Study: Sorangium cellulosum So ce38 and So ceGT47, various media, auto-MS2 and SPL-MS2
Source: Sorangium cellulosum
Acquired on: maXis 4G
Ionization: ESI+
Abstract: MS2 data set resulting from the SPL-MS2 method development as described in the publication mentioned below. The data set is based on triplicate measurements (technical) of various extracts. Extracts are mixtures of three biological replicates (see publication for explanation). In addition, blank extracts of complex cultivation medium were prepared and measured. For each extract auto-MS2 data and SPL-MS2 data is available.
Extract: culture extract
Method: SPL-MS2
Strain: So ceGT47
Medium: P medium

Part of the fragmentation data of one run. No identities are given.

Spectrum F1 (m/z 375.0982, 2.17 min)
183.1506 : 213, 211.1445 : 146, 223.1548 : 338, 228.1131 : 567, 229.1160 : 176, 230.1489 : 205, 231.1238 : 999, 235.1184 : 140, 251.1501 : 216, 256.1084 : 155, 273.1354 : 431, 277.1501 : 182, 281.9087 : 273, 284.1017 : 406, 301.1288 : 732, 330.1913 : 280, 339.2100 : 174, 349.1982 : 135

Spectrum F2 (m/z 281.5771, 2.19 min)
166.0615 : 120, 178.1367 : 83, 200.1149 : 83, 207.1223 : 88, 211.1436 : 85, 221.1404 : 129, 223.1567 : 114, 224.1578 : 83, 228.1152 : 96, 231.1241 : 999, 232.1275 : 180, 235.1209 : 266, 247.1218 : 105, 250.1635 : 80, 256.1074 : 233, 261.0820 : 114, 277.1495 : 520

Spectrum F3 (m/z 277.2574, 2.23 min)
275.1649 : 999

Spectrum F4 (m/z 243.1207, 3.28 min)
160.1123 : 761, 187.1237 : 999, 188.1254 : 441

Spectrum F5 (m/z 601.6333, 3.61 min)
229.0935 : 147, 233.1651 : 999, 261.1592 : 302, 262.1635 : 124, 314.1715 : 155, 357.1990 : 128, 366.1782 : 143, 375.2029 : 236, 390.7513 : 124, 444.2262 : 126, 487.2956 : 145, 499.2588 : 567, 499.7613 : 254, 500.2554 : 188, 500.7540 : 169, 511.2615 : 127, 542.7953 : 140, 599.3252 : 160

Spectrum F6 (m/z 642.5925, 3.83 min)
185.0927 : 85, 249.1597 : 208, 277.1548 : 208, 279.1339 : 999, 280.1377 : 134, 281.1412 : 43, 348.1574 : 77, 364.1873 : 55, 366.1656 : 433, 367.1702 : 93, 404.7087 : 43, 470.2593 : 43, 499.2585 : 51, 538.9383 : 117, 539.2704 : 55, 539.6026 : 44, 602.3050 : 45, 640.3644 : 81

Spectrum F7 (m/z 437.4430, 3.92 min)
187.1438 : 587, 197.1023 : 383, 215.1399 : 459, 282.1904 : 280, 310.1866 : 810, 311.1897 : 230, 327.2091 : 259, 333.1750 : 295, 349.2013 : 225, 393.2219 : 232, 395.2803 : 234, 397.8957 : 372, 398.2317 : 230, 409.9712 : 912, 410.2214 : 999, 410.4727 : 470, 410.7222 : 357, 428.2601 : 295

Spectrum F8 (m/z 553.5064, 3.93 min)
183.1496 : 49, 211.1435 : 79, 212.1041 : 67, 213.0878 : 52, 213.1235 : 44, 229.1553 : 104, 230.1140 : 999, 231.1160 : 96, 244.1287 : 235, 258.1458 : 49, 309.1473 : 43, 325.1857 : 81, 326.1655 : 45, 329.1837 : 69, 343.1982 : 54, 348.7032 : 36, 436.2700 : 36, 440.2502 : 54

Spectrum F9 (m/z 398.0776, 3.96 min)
213.1587 : 75, 221.1322 : 52, 235.1194 : 94, 244.1301 : 71, 286.8229 : 54, 302.1481 : 54, 318.1916 : 81, 326.7055 : 999, 327.2057 : 446, 327.7108 : 93, 336.7377 : 147, 340.9523 : 57, 374.2029 : 64, 380.2141 : 90

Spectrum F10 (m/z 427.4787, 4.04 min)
185.1653 : 109, 213.1588 : 42, 215.1396 : 999, 216.1428 : 128, 229.1561 : 44, 245.1268 : 51, 328.2227 : 37, 340.2082 : 35, 413.7317 : 184, 414.2332 : 133, 414.7355 : 47

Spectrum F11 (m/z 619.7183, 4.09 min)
199.1810 : 51, 212.1037 : 251, 213.0872 : 30, 227.1755 : 32, 262.0704 : 33, 279.0972 : 89, 296.1240 : 195, 297.1268 : 30, 330.1452 : 59, 376.1497 : 188, 377.1536 : 39, 393.1773 : 999, 394.1793 : 237, 395.1812 : 45, 506.2619 : 35

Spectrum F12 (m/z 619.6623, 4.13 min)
199.1808 : 44, 212.1035 : 197, 230.1141 : 34, 262.0698 : 42, 279.0970 : 87, 296.1241 : 172, 330.1440 : 45, 376.1495 : 146, 377.1533 : 35, 393.1768 : 999, 394.1793 : 207, 506.2601 : 43

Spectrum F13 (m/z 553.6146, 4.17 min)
183.1495 : 55, 211.1440 : 175, 212.1033 : 381, 229.1551 : 999, 230.1581 : 135, 267.1338 : 71, 307.1761 : 44, 308.1595 : 88, 309.1451 : 190, 325.1870 : 406, 326.1707 : 155, 326.1863 : 92, 343.1971 : 229, 422.2388 : 49, 423.2227 : 71, 440.2502 : 474, 441.2523 : 101, 536.3058 : 78

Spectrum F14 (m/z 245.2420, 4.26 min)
153.0666 : 101, 154.0745 : 999, 172.1122 : 310, 173.1161 : 74, 189.1370 : 93, 199.1219 : 100, 217.1338 : 609, 228.1009 : 123

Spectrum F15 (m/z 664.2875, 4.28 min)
211.1429 : 111, 213.1253 : 181, 225.0985 : 209, 304.1659 : 97, 326.2039 : 129, 338.1821 : 185, 400.2165 : 90, 417.2224 : 93, 424.2901 : 88, 429.2701 : 125, 429.7780 : 93, 456.2744 : 93, 469.2891 : 126, 477.7803 : 146, 543.3292 : 999, 543.8323 : 526, 544.3340 : 243, 555.3502 : 89

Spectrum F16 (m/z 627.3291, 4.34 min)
197.1286 : 143, 217.1184 : 305, 228.1341 : 137, 267.1484 : 873, 268.1537 : 127, 295.1433 : 999, 296.1457 : 161, 310.2121 : 146, 321.1592 : 127, 333.1760 : 336, 413.2358 : 144, 423.2025 : 128, 439.2938 : 142, 451.2343 : 181, 469.2688 : 156, 555.0762 : 172, 612.7975 : 211, 613.2963 : 128

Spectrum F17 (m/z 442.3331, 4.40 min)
182.0813 : 134, 183.1488 : 118, 184.1514 : 123, 211.1434 : 193, 212.1451 : 61, 215.1382 : 123, 229.1546 : 970, 230.1574 : 544, 231.1600 : 71, 233.1647 : 677, 234.1692 : 78, 261.1604 : 94, 283.1456 : 60, 326.2060 : 820, 327.2112 : 999, 328.2127 : 224, 329.1494 : 336, 330.1524 : 74

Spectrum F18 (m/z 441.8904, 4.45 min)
183.1496 : 120, 184.1520 : 42, 195.1123 : 43, 211.1446 : 182, 212.1475 : 79, 229.1551 : 999, 230.1577 : 219, 233.1651 : 48, 280.2004 : 33, 326.2066 : 976, 327.2098 : 476, 328.2122 : 73

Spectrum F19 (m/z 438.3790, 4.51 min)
183.1493 : 185, 211.1437 : 241, 229.1547 : 742, 230.1591 : 66, 249.1241 : 119, 277.1180 : 65, 294.6805 : 41, 325.2216 : 50, 326.2066 : 999, 327.2103 : 147, 334.6829 : 46, 368.2259 : 106, 368.7218 : 39, 369.7196 : 43, 380.7203 : 35, 397.0425 : 36, 426.7489 : 44, 430.2428 : 70

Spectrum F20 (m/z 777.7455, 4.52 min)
226.1547 : 48, 235.1073 : 93, 254.1496 : 177, 311.1710 : 111, 348.1906 : 51, 368.2315 : 42, 412.2178 : 84, 430.2290 : 999, 431.2318 : 226, 432.2351 : 49, 488.2494 : 50, 543.3136 : 100, 544.3134 : 34, 573.3355 : 60, 601.3318 : 120, 602.3370 : 55, 658.3535 : 46

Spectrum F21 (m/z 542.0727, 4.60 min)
183.1132 : 191, 186.1236 : 140, 200.1389 : 191, 203.1183 : 134, 211.1086 : 177, 228.1344 : 753, 229.1368 : 124, 231.1723 : 110, 251.1215 : 310, 279.1161 : 113, 283.1769 : 999, 284.1796 : 160, 343.1613 : 114, 396.2592 : 427, 397.2625 : 127, 398.2021 : 195, 513.3373 : 556, 514.3417 : 220

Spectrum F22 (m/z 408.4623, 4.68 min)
166.0867 : 555, 186.0914 : 109, 187.0953 : 82, 197.1288 : 236, 198.1138 : 124, 198.1339 : 101, 225.1224 : 413, 233.1648 : 94, 243.1339 : 932, 244.1351 : 156, 279.1693 : 999, 280.1758 : 112, 345.1822 : 92, 377.7099 : 807, 378.2122 : 264, 378.7133 : 200, 390.2026 : 111, 391.1838 : 194

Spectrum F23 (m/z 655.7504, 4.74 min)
201.1057 : 329, 229.1004 : 437, 251.1061 : 190, 276.1700 : 356, 288.1363 : 177, 299.1346 : 241, 330.1483 : 290, 348.1590 : 999, 349.1619 : 176, 407.2103 : 305, 412.2179 : 235, 472.7360 : 193, 481.7408 : 162, 530.2679 : 183, 530.7701 : 184, 538.2617 : 149, 556.2703 : 270, 557.7865 : 206

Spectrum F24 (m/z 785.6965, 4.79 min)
254.1503 : 87, 329.1809 : 999, 330.1834 : 183, 340.1974 : 61, 358.1497 : 75, 368.1942 : 76, 429.2230 : 194, 439.2274 : 61, 439.2909 : 107, 457.2188 : 165, 458.2168 : 67, 515.2626 : 75, 554.2729 : 65, 570.3234 : 275, 571.3259 : 101, 682.3635 : 68, 710.3600 : 89, 782.4712 : 66

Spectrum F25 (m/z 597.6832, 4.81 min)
169.0970 : 47, 183.1496 : 152, 199.1802 : 171, 203.1391 : 73, 211.1442 : 209, 227.1746 : 202, 282.1809 : 184, 298.2116 : 67, 299.2119 : 45, 300.1917 : 999, 301.1943 : 161, 371.2283 : 316, 372.2303 : 103, 512.2746 : 43, 525.7895 : 46, 561.9834 : 113, 562.3185 : 61, 562.6561 : 41

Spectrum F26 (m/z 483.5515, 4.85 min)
183.1484 : 208, 195.1118 : 109, 197.1285 : 83, 201.1231 : 88, 211.1454 : 261, 215.1389 : 999, 294.1817 : 101, 308.1956 : 371, 312.1920 : 123, 391.2339 : 104, 393.2784 : 110, 404.2044 : 131, 409.2434 : 216, 410.2445 : 135, 426.2716 : 84, 440.2534 : 85

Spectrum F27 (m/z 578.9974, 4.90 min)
185.0933 : 216, 203.1214 : 959, 229.1173 : 199, 231.1166 : 529, 243.0803 : 264, 261.0901 : 173, 288.1363 : 200, 318.1113 : 516, 327.2024 : 298, 360.1587 : 409, 371.1764 : 180, 417.1798 : 270, 430.2531 : 999, 430.7533 : 267, 434.2337 : 268, 487.7664 : 210, 533.3024 : 411, 544.3083 : 267

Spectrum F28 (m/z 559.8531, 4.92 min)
169.1343 : 35, 171.1498 : 41, 195.1109 : 41, 199.1428 : 33, 199.1806 : 36, 213.1583 : 41, 217.1340 : 39, 244.1288 : 35, 261.1159 : 34, 263.1390 : 515, 264.1417 : 102, 265.1467 : 52, 300.1754 : 38, 360.1911 : 999, 361.1929 : 207, 362.1955 : 61, 371.1815 : 31, 534.2821 : 40

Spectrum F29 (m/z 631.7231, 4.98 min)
207.1131 : 251, 235.1080 : 818, 236.1107 : 69, 254.1498 : 101, 348.1918 : 110, 391.2506 : 136, 394.2075 : 63, 412.2166 : 74, 448.7614 : 67, 457.7693 : 999, 458.2697 : 539, 458.7716 : 147, 483.2877 : 110, 483.7874 : 74, 514.3106 : 248, 514.8123 : 123, 540.3112 : 252, 556.3431 : 105

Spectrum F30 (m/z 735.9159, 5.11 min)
242.1501 : 468, 262.1187 : 382, 333.1553 : 456, 347.2044 : 319, 361.2224 : 353, 375.2020 : 357, 401.2195 : 343, 418.2439 : 505, 446.2383 : 811, 531.3262 : 660, 559.3232 : 810, 660.3696 : 316, 666.3176 : 925, 666.8234 : 999, 667.3210 : 374, 685.0168 : 406, 685.3491 : 384, 717.3901 : 341

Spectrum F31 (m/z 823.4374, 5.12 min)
203.1211 : 364, 229.1547 : 999, 231.1161 : 547, 344.1998 : 375, 445.2455 : 201, 446.2454 : 136, 479.2535 : 160, 497.2681 : 163, 533.2394 : 155, 577.3028 : 156, 688.3298 : 140, 707.8641 : 183, 708.3726 : 192, 711.3479 : 121, 729.3616 : 227, 730.3597 : 123, 731.3633 : 120, 761.3848 : 206

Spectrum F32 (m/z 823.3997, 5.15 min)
203.1215 : 194, 229.1546 : 392, 231.1166 : 218, 344.1980 : 194, 627.3429 : 125, 666.3199 : 999, 666.8227 : 539, 667.3229 : 319, 685.0178 : 282, 685.3497 : 212, 688.3307 : 146, 701.1277 : 126, 701.6233 : 197, 701.8926 : 165, 702.4031 : 184, 707.8651 : 182, 710.3649 : 129, 761.3809 : 191

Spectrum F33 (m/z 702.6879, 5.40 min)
182.0819 : 363, 216.0993 : 186, 226.1186 : 338, 228.1346 : 480, 239.1022 : 485, 268.1654 : 273, 296.1231 : 400, 329.1824 : 272, 369.2110 : 228, 384.2019 : 407, 397.1723 : 446, 412.1987 : 358, 468.2081 : 409, 536.2807 : 240, 537.2731 : 185, 554.2918 : 289, 664.3282 : 999, 665.3296 : 291

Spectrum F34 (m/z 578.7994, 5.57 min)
185.0928 : 141, 186.1239 : 261, 187.1442 : 270, 201.1231 : 148, 212.1029 : 98, 215.1397 : 272, 229.1549 : 380, 260.1961 : 170, 285.1929 : 160, 317.2181 : 183, 326.2076 : 305, 413.2009 : 270, 414.7455 : 140, 471.2867 : 999, 471.7882 : 612, 472.2921 : 144, 498.2934 : 159, 526.2881 : 117

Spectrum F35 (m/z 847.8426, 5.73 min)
205.0977 : 306, 272.1595 : 280, 318.1797 : 380, 322.1396 : 323, 401.2168 : 260, 419.2277 : 641, 483.2871 : 254, 611.3159 : 400, 621.3001 : 312, 630.3569 : 355, 634.3297 : 347, 639.3138 : 457, 688.8238 : 300, 745.3792 : 999, 746.3835 : 467, 838.4075 : 258, 838.9057 : 418, 839.4092 : 315

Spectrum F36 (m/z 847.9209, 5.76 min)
205.0965 : 138, 227.1754 : 999, 228.1780 : 147, 275.1359 : 132, 318.1794 : 293, 322.1390 : 120, 395.0888 : 120, 419.2290 : 175, 453.3439 : 233, 471.2562 : 127, 507.2617 : 229, 624.7600 : 117, 630.3568 : 123, 745.3784 : 285, 746.3769 : 122, 786.3837 : 121, 838.4111 : 172, 847.9174 : 873

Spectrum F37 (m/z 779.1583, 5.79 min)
325.1040 : 78, 326.0932 : 160, 327.1003 : 999, 328.1030 : 205, 329.1001 : 122, 345.1095 : 114, 450.1912 : 80, 463.2014 : 152, 506.2550 : 274, 507.2609 : 555, 508.2647 : 159, 509.2063 : 168, 509.2626 : 206, 511.2577 : 90, 525.2703 : 190, 526.2761 : 68, 552.2585 : 311, 553.2653 : 259

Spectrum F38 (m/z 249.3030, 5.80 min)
227.1766 : 999, 228.1785 : 171

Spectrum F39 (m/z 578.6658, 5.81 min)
185.0912 : 114, 186.1236 : 122, 187.1438 : 222, 215.1391 : 222, 311.1267 : 145, 316.1506 : 188, 317.2172 : 203, 326.2057 : 194, 413.2019 : 577, 414.2061 : 115, 414.7449 : 95, 429.2342 : 107, 471.2860 : 999, 471.7895 : 506, 472.2879 : 166, 498.2907 : 147, 521.8061 : 98, 526.2859 : 221

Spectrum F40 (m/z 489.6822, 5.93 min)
172.1160 : 84, 183.1499 : 137, 199.1797 : 114, 211.1447 : 200, 217.1371 : 999, 218.1402 : 132, 219.1307 : 79, 227.1756 : 55, 245.1308 : 557, 245.1860 : 263, 246.1345 : 90, 246.1902 : 46, 261.1554 : 51, 279.1705 : 82, 342.2389 : 131, 343.2420 : 52, 358.2121 : 92, 376.2215 : 57

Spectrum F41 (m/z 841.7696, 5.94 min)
159.0923 : 108, 217.1422 : 52, 226.1541 : 74, 245.1304 : 86, 254.1506 : 55, 328.1888 : 51, 372.2030 : 101, 400.1976 : 56, 424.2564 : 55, 442.2649 : 999, 443.2672 : 235, 444.2719 : 59, 497.2484 : 53, 554.2693 : 62, 625.3447 : 112, 653.3348 : 131, 654.3406 : 84, 839.4482 : 52

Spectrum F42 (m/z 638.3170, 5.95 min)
197.1293 : 388, 211.1437 : 263, 213.1590 : 197, 217.1332 : 237, 229.1545 : 999, 230.1585 : 154, 233.1641 : 126, 245.1268 : 142, 263.1384 : 257, 310.2110 : 375, 313.1554 : 199, 314.2072 : 527, 381.2850 : 147, 383.2293 : 250, 409.2798 : 212, 410.2066 : 287, 411.2105 : 155, 425.2759 : 162

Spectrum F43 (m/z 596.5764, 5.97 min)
203.1217 : 759, 207.1125 : 189, 208.1144 : 108, 219.1346 : 401, 231.1165 : 999, 232.1180 : 123, 235.1079 : 516, 236.1115 : 95, 330.1804 : 122, 334.1742 : 84, 348.1919 : 138, 366.2025 : 397, 378.1859 : 275, 379.1886 : 124, 444.7369 : 77, 448.2119 : 91, 465.2181 : 113, 578.3413 : 78

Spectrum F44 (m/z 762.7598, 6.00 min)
199.1814 : 119, 227.1763 : 481, 245.1312 : 77, 258.1451 : 999, 259.1462 : 162, 261.1221 : 73, 279.1162 : 101, 358.2198 : 73, 374.2432 : 702, 375.2450 : 111, 389.1839 : 218, 393.1967 : 83, 440.2500 : 77, 477.2904 : 147, 505.2874 : 161, 524.2781 : 75, 536.2553 : 77, 590.3392 : 78

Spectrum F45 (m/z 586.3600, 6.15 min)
199.1805 : 135, 201.1055 : 195, 215.1412 : 55, 227.1748 : 103, 229.0998 : 468, 229.1548 : 84, 245.1299 : 87, 259.1198 : 63, 263.1409 : 218, 337.1563 : 63, 358.2095 : 67, 359.2075 : 66, 360.1940 : 999, 361.1985 : 163, 362.1912 : 85, 377.2231 : 58, 442.2524 : 62, 569.3174 : 62

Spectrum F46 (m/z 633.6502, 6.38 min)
171.1126 : 116, 199.1813 : 45, 214.1542 : 50, 227.1760 : 133, 242.1500 : 999, 243.1531 : 122, 279.1705 : 127, 284.1977 : 48, 310.2125 : 69, 327.2388 : 606, 328.2420 : 156, 355.2341 : 682, 356.2358 : 189, 423.2975 : 49, 440.3218 : 192, 441.3252 : 46, 468.3177 : 154, 469.3207 : 57

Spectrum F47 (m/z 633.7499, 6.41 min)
171.1133 : 99, 199.1806 : 48, 227.1756 : 120, 242.1500 : 999, 243.1535 : 127, 279.1706 : 199, 284.1973 : 73, 298.2114 : 51, 310.2128 : 78, 327.2392 : 681, 328.2427 : 124, 355.2337 : 830, 356.2373 : 160, 392.2545 : 49, 423.2951 : 56, 440.3229 : 194, 441.3272 : 56, 468.3169 : 217

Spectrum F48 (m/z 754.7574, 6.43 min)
199.1797 : 428, 227.1750 : 552, 262.1186 : 303, 267.1339 : 417, 284.1961 : 999, 306.1450 : 486, 324.1554 : 297, 345.1552 : 294, 363.1652 : 767, 375.2011 : 312, 403.2680 : 694, 431.2647 : 297, 453.2115 : 362, 471.2233 : 486, 510.2338 : 785, 528.2432 : 841, 589.3356 : 342, 736.3990 : 473

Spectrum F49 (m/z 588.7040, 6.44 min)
199.1806 : 60, 217.1338 : 316, 218.1364 : 72, 227.1753 : 100, 245.1282 : 406, 246.1319 : 74, 263.1383 : 52, 265.1545 : 370, 266.1574 : 74, 344.1966 : 36, 362.2076 : 999, 363.2108 : 259, 364.2163 : 56, 475.2896 : 76

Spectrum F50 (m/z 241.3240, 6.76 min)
154.1607 : 179, 168.1753 : 692, 182.1528 : 99, 184.1193 : 198, 196.1696 : 172, 213.1968 : 999, 214.1984 : 100

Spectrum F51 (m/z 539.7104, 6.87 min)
166.0863 : 84, 199.1809 : 570, 200.1836 : 65, 227.1759 : 760, 228.1794 : 93, 233.1651 : 263, 234.1680 : 34, 261.1606 : 309, 262.1642 : 98, 267.1483 : 54, 313.1548 : 999, 314.1574 : 285, 315.1629 : 45, 329.2201 : 37, 374.2430 : 58, 383.2902 : 69, 426.2383 : 37, 537.2908 : 45

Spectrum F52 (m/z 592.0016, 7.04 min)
213.1229 : 30, 219.1139 : 217, 220.1171 : 65, 229.1553 : 283, 230.1566 : 53, 236.1394 : 577, 237.1429 : 184, 240.1236 : 32, 264.1341 : 147, 265.1381 : 38, 311.1707 : 48, 326.2074 : 999, 327.2102 : 283, 328.2110 : 73, 351.2114 : 31

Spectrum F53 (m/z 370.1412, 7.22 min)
208.0795 : 999, 209.0824 : 161, 210.0757 : 84, 265.1005 : 54

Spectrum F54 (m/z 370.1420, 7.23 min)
208.0795 : 999, 209.0826 : 111, 226.0879 : 45

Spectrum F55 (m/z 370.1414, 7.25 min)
197.1464 : 51, 208.0796 : 999, 209.0822 : 299, 265.1002 : 55, 366.2733 : 56

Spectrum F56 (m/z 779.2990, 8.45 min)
236.1104 : 999, 237.1137 : 258, 238.1052 : 94, 293.0989 : 646, 293.1312 : 852, 294.0981 : 124, 294.1344 : 202, 295.1299 : 88, 311.1091 : 168, 380.1630 : 85, 398.1761 : 117, 549.1987 : 79, 567.2098 : 291, 568.2138 : 78, 585.2184 : 432, 586.2240 : 88, 587.2184 : 94, 608.3147 : 77

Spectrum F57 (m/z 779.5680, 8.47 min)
236.1104 : 702, 237.1129 : 120, 238.1046 : 59, 275.0862 : 55, 293.0977 : 865, 293.1317 : 999, 294.1001 : 123, 294.1343 : 181, 311.1082 : 210, 332.1085 : 65, 380.1638 : 201, 381.1660 : 54, 398.1731 : 95, 506.1935 : 60, 567.2097 : 321, 568.2136 : 76, 585.2209 : 458, 586.2238 : 142

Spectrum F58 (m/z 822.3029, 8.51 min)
188.0550 : 131, 236.1106 : 675, 237.1129 : 216, 293.0976 : 998, 293.1320 : 999, 294.1009 : 136, 294.1340 : 134, 295.1314 : 84, 311.1098 : 261, 380.1647 : 264, 398.1709 : 90, 483.7571 : 66, 567.2092 : 456, 568.2129 : 86, 585.2203 : 951, 586.2214 : 251, 587.2256 : 77, 603.2303 : 70

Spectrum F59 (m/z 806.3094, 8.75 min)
188.0549 : 64, 216.0880 : 66, 236.1107 : 704, 237.1143 : 129, 238.1076 : 66, 277.1028 : 764, 278.1063 : 86, 293.1314 : 999, 294.1352 : 197, 295.1166 : 70, 297.1263 : 53, 364.1662 : 76, 382.1790 : 183, 496.1772 : 64, 508.2079 : 107, 569.2260 : 736, 570.2301 : 225, 571.2266 : 71

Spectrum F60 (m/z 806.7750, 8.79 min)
188.0565 : 62, 216.0865 : 74, 236.1102 : 687, 237.1136 : 78, 277.1030 : 514, 278.1072 : 73, 293.1314 : 999, 294.1339 : 230, 295.1153 : 165, 297.1251 : 64, 364.1683 : 88, 382.1795 : 262, 383.1818 : 60, 508.2107 : 124, 569.2263 : 610, 570.2285 : 223, 571.2263 : 67, 587.2372 : 86

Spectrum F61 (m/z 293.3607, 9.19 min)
236.1108 : 999, 237.1130 : 122, 238.1079 : 41, 265.1370 : 80, 266.1393 : 31

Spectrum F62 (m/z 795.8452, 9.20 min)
236.1109 : 852, 237.1132 : 122, 238.1068 : 41, 293.1321 : 999, 294.1349 : 182, 295.1281 : 47, 380.1634 : 159, 381.1659 : 43, 398.1739 : 232, 399.1765 : 57

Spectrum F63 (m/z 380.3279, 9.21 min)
236.1095 : 999, 237.1122 : 208, 238.1052 : 113, 293.1322 : 589, 294.1327 : 118, 295.1240 : 45

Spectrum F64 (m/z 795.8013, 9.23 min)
236.1107 : 707, 237.1133 : 135, 238.1072 : 36, 293.1320 : 999, 294.1344 : 174, 295.1285 : 50, 380.1628 : 202, 381.1654 : 38, 398.1741 : 281, 399.1768 : 63

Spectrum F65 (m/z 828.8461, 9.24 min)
236.1101 : 851, 237.1143 : 110, 238.1108 : 40, 293.1317 : 999, 294.1346 : 217, 295.1282 : 42, 380.1626 : 194, 381.1650 : 56, 398.1739 : 395, 399.1751 : 55, 400.1772 : 42

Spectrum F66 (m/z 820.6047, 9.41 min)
250.1253 : 519, 251.1273 : 86, 252.1245 : 78, 277.1022 : 772, 278.1051 : 170, 295.1127 : 170, 307.1472 : 999, 308.1490 : 171, 378.1852 : 100, 379.1879 : 66, 396.1919 : 297, 522.2250 : 202, 583.2406 : 742, 584.2444 : 211, 601.2505 : 125, 676.8902 : 66, 782.4022 : 66, 806.0731 : 91

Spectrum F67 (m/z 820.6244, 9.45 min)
216.0843 : 107, 250.1261 : 674, 251.1278 : 99, 277.1021 : 439, 295.1148 : 113, 307.1474 : 999, 308.1482 : 265, 378.1850 : 92, 396.1926 : 165, 504.2122 : 86, 522.2235 : 113, 583.2415 : 681, 584.2452 : 205, 585.2407 : 79, 659.3839 : 86, 675.8087 : 87, 743.3998 : 83, 782.4460 : 71

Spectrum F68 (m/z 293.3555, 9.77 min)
236.1104 : 999, 237.1126 : 116, 265.1374 : 85

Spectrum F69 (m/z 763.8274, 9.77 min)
236.1107 : 999, 237.1134 : 148, 238.1067 : 51, 254.1207 : 42, 293.1317 : 885, 294.1337 : 160, 295.1297 : 46, 382.1787 : 297, 383.1812 : 82

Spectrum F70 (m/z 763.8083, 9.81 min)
236.1101 : 987, 237.1132 : 157, 254.1196 : 51, 293.1312 : 999, 294.1350 : 188, 295.1299 : 69, 382.1790 : 495, 383.1808 : 130, 384.1743 : 48

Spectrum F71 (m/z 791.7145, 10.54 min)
155.0710 : 89, 173.0790 : 46, 241.1092 : 92, 250.1256 : 993, 251.1284 : 227, 252.1198 : 69, 259.1180 : 85, 268.1343 : 81, 277.1281 : 60, 306.9471 : 58, 307.1466 : 999, 308.1498 : 213, 309.1436 : 64, 345.1559 : 82, 396.1928 : 328, 397.1970 : 84, 431.1882 : 48, 775.7291 : 53

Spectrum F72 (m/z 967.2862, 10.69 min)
360.2163 : 34, 378.2262 : 32, 438.2992 : 111, 439.2993 : 34, 456.3107 : 534, 457.3132 : 178, 474.3217 : 999, 475.3245 : 274, 476.3264 : 53

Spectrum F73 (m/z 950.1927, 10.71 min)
165.1271 : 99, 175.1478 : 104, 211.1693 : 406, 247.1333 : 131, 259.2049 : 101, 287.1642 : 159, 368.2938 : 137, 438.2979 : 204, 439.2799 : 285, 456.3095 : 608, 457.2940 : 446, 458.2966 : 196, 462.3207 : 188, 474.3203 : 999, 475.3224 : 327, 913.5811 : 107, 931.5919 : 163, 932.5931 : 103

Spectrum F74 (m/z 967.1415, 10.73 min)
360.2161 : 34, 378.2267 : 32, 438.2993 : 106, 439.2994 : 33, 456.3107 : 556, 457.3134 : 174, 474.3216 : 999, 475.3240 : 282, 476.3262 : 52
